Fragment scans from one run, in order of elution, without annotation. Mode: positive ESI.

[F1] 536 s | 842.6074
87.041 -> 7; 99.080 -> 16; 115.076 -> 11; 117.090 -> 23; 157.124 -> 10; 175.132 -> 24; 186.122 -> 6; 215.147 -> 12; 233.176 -> 17; 255.156 -> 7; 273.181 -> 8; 302.210 -> 16; 331.211 -> 7; 371.238 -> 7; 389.249 -> 17; 390.260 -> 8; 447.299 -> 9; 505.337 -> 14; 506.340 -> 7; 563.374 -> 19; 564.370 -> 7; 621.417 -> 13; 622.427 -> 7; 679.462 -> 17; 737.504 -> 14; 795.542 -> 13; 796.549 -> 7; 833.587 -> 6; 834.080 -> 10; 837.269 -> 9; 839.623 -> 13; 842.609 -> 100

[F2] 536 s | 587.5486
81.070 -> 1; 85.068 -> 1; 117.090 -> 1; 149.131 -> 1; 161.132 -> 1; 193.158 -> 1; 214.134 -> 1; 250.128 -> 1; 253.257 -> 1; 280.263 -> 1; 289.263 -> 1; 299.251 -> 1; 307.190 -> 1; 307.291 -> 1; 317.171 -> 2; 336.216 -> 1; 345.130 -> 1; 385.087 -> 1; 387.728 -> 1; 398.304 -> 1; 413.374 -> 1; 473.259 -> 1; 490.062 -> 1; 543.026 -> 1; 567.584 -> 1; 567.899 -> 1; 584.384 -> 1; 584.451 -> 2; 584.713 -> 1; 585.398 -> 1; 585.447 -> 2; 587.550 -> 100

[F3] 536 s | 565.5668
81.029 -> 1; 99.079 -> 1; 117.090 -> 1; 186.125 -> 1; 215.145 -> 1; 244.168 -> 1; 247.834 -> 1; 267.178 -> 1; 273.184 -> 1; 281.240 -> 1; 281.296 -> 8; 282.279 -> 52; 283.281 -> 11; 284.288 -> 2; 299.307 -> 13; 300.308 -> 3; 302.215 -> 1; 309.326 -> 10; 310.310 -> 58; 311.314 -> 13; 312.320 -> 1; 327.337 -> 11; 328.339 -> 2; 329.347 -> 1; 547.562 -> 1; 562.406 -> 1; 563.383 -> 2; 563.422 -> 1; 565.568 -> 100

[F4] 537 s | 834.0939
81.030 -> 16; 87.043 -> 31; 99.079 -> 32; 101.095 -> 28; 115.075 -> 27; 117.090 -> 100; 157.103 -> 24; 157.121 -> 37; 159.135 -> 23; 175.132 -> 74; 186.122 -> 38; 215.144 -> 51; 233.176 -> 38; 244.164 -> 49; 270.711 -> 13; 273.187 -> 66; 291.217 -> 15; 302.208 -> 37; 302.710 -> 21; 313.197 -> 19; 331.226 -> 36; 331.730 -> 12; 360.247 -> 24; 389.248 -> 31; 418.292 -> 12; 447.293 -> 39; 503.312 -> 12; 505.333 -> 35; 506.338 -> 11; 563.378 -> 30; 619.402 -> 17; 621.417 -> 32; 679.461 -> 26; 680.469 -> 17; 737.500 -> 23; 795.547 -> 28

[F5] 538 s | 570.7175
117.091 -> 4; 175.128 -> 3; 177.110 -> 3; 186.126 -> 5; 215.147 -> 3; 244.162 -> 3; 247.824 -> 5; 273.183 -> 3; 282.279 -> 17; 283.281 -> 29; 284.286 -> 25; 287.159 -> 3; 299.305 -> 6; 300.310 -> 6; 301.313 -> 6; 302.209 -> 5; 305.873 -> 3; 306.204 -> 3; 310.309 -> 19; 311.314 -> 46; 312.317 -> 16; 313.320 -> 5; 328.342 -> 4; 329.338 -> 3; 353.221 -> 3; 496.335 -> 3; 505.325 -> 3; 564.382 -> 3; 567.449 -> 3; 567.573 -> 49; 568.479 -> 3; 568.574 -> 23; 570.718 -> 100

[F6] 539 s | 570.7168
81.029 -> 5; 115.076 -> 4; 117.088 -> 6; 157.103 -> 3; 158.904 -> 3; 186.122 -> 7; 213.115 -> 3; 247.829 -> 4; 248.167 -> 3; 281.296 -> 5; 282.280 -> 28; 283.281 -> 62; 284.286 -> 45; 291.216 -> 3; 299.302 -> 3; 300.308 -> 12; 301.310 -> 10; 302.719 -> 3; 310.316 -> 22; 311.314 -> 38; 312.318 -> 44; 313.322 -> 4; 317.175 -> 4; 328.340 -> 7; 329.341 -> 3; 447.299 -> 3; 505.333 -> 5; 566.573 -> 5; 567.501 -> 3; 567.573 -> 95; 568.471 -> 4; 568.576 -> 29; 570.719 -> 100

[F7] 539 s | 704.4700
87.041 -> 5; 89.058 -> 6; 115.074 -> 6; 117.089 -> 11; 157.122 -> 5; 202.800 -> 4; 215.161 -> 7; 235.170 -> 6; 242.290 -> 4; 285.126 -> 4; 306.179 -> 4; 311.686 -> 4; 313.206 -> 4; 357.075 -> 4; 365.137 -> 57; 366.145 -> 10; 371.239 -> 4; 417.236 -> 4; 447.287 -> 5; 496.332 -> 4; 535.372 -> 4; 539.884 -> 4; 587.512 -> 6; 659.460 -> 5; 661.453 -> 4; 698.189 -> 4; 700.573 -> 4; 700.978 -> 5; 701.395 -> 4; 701.497 -> 13; 701.606 -> 4; 701.988 -> 26; 702.413 -> 5; 702.495 -> 22; 702.568 -> 5; 704.471 -> 100

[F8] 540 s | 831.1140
81.030 -> 27; 87.042 -> 13; 99.080 -> 37; 101.095 -> 28; 115.076 -> 25; 117.089 -> 100; 157.120 -> 30; 175.132 -> 49; 186.123 -> 36; 215.145 -> 51; 233.174 -> 53; 244.165 -> 42; 273.188 -> 37; 291.216 -> 23; 302.208 -> 49; 313.199 -> 16; 331.234 -> 28; 331.733 -> 14; 360.252 -> 21; 389.250 -> 56; 445.275 -> 18; 447.292 -> 48; 503.323 -> 13; 505.337 -> 46; 563.376 -> 36; 564.381 -> 17; 621.424 -> 32; 622.420 -> 14; 677.446 -> 13; 679.455 -> 37; 737.497 -> 36; 795.541 -> 24; 827.572 -> 15; 828.559 -> 20; 829.051 -> 32; 829.560 -> 35

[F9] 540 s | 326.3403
88.078 -> 7; 121.063 -> 5; 126.055 -> 3; 141.052 -> 4; 161.130 -> 4; 164.151 -> 4; 186.224 -> 4; 228.885 -> 3; 230.873 -> 4; 233.906 -> 3; 243.898 -> 4; 251.911 -> 3; 256.257 -> 4; 257.266 -> 3; 261.894 -> 11; 263.891 -> 8; 269.086 -> 3; 279.904 -> 3; 280.183 -> 4; 284.896 -> 3; 310.315 -> 4; 326.343 -> 100

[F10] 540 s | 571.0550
81.031 -> 4; 117.093 -> 5; 157.127 -> 4; 186.123 -> 7; 247.832 -> 6; 281.292 -> 8; 282.247 -> 3; 282.283 -> 35; 283.285 -> 67; 284.285 -> 49; 285.291 -> 5; 299.314 -> 4; 300.307 -> 6; 301.317 -> 5; 309.329 -> 5; 310.314 -> 18; 311.314 -> 67; 312.318 -> 59; 313.318 -> 7; 315.156 -> 5; 319.174 -> 5; 327.342 -> 5; 328.338 -> 11; 329.342 -> 8; 371.242 -> 4; 448.300 -> 4; 497.337 -> 3; 505.337 -> 4; 525.368 -> 3; 563.375 -> 5; 567.572 -> 60; 568.574 -> 26; 568.719 -> 4; 569.305 -> 4; 569.479 -> 7; 571.054 -> 100

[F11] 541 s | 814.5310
81.028 -> 5; 87.042 -> 20; 99.081 -> 5; 101.096 -> 4; 115.076 -> 4; 117.089 -> 6; 133.088 -> 4; 175.135 -> 4; 186.128 -> 3; 233.175 -> 4; 286.865 -> 5; 302.706 -> 4; 306.207 -> 3; 313.196 -> 5; 363.928 -> 3; 409.265 -> 4; 418.790 -> 3; 447.300 -> 4; 496.334 -> 5; 505.332 -> 3; 525.351 -> 4; 554.375 -> 7; 587.543 -> 6; 621.427 -> 5; 679.455 -> 4; 757.519 -> 4; 791.541 -> 3; 792.033 -> 6; 810.620 -> 4; 811.568 -> 7; 811.633 -> 5; 812.056 -> 27; 812.480 -> 3; 812.558 -> 26; 812.625 -> 5; 814.540 -> 100

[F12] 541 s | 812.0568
87.042 -> 100; 92.051 -> 17; 99.083 -> 12; 101.071 -> 12; 115.072 -> 13; 117.092 -> 31; 166.129 -> 22; 175.132 -> 55; 229.141 -> 16; 233.171 -> 24; 258.163 -> 18; 291.210 -> 17; 305.875 -> 19; 331.231 -> 16; 353.234 -> 14; 371.236 -> 14; 374.238 -> 15; 380.246 -> 15; 438.287 -> 17; 447.297 -> 26; 525.360 -> 16; 587.550 -> 21; 621.411 -> 24; 679.457 -> 13; 737.512 -> 19; 762.518 -> 13; 777.033 -> 13; 791.543 -> 26; 792.026 -> 20; 795.545 -> 17; 808.049 -> 13; 808.570 -> 18; 809.543 -> 15; 809.599 -> 23; 810.071 -> 14; 812.062 -> 96

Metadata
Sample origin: Homo sapiens
Acquired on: maXis
This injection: material: feces
Title: Danone fermentation study
Keywords: fecal, fermentation, fermented foods
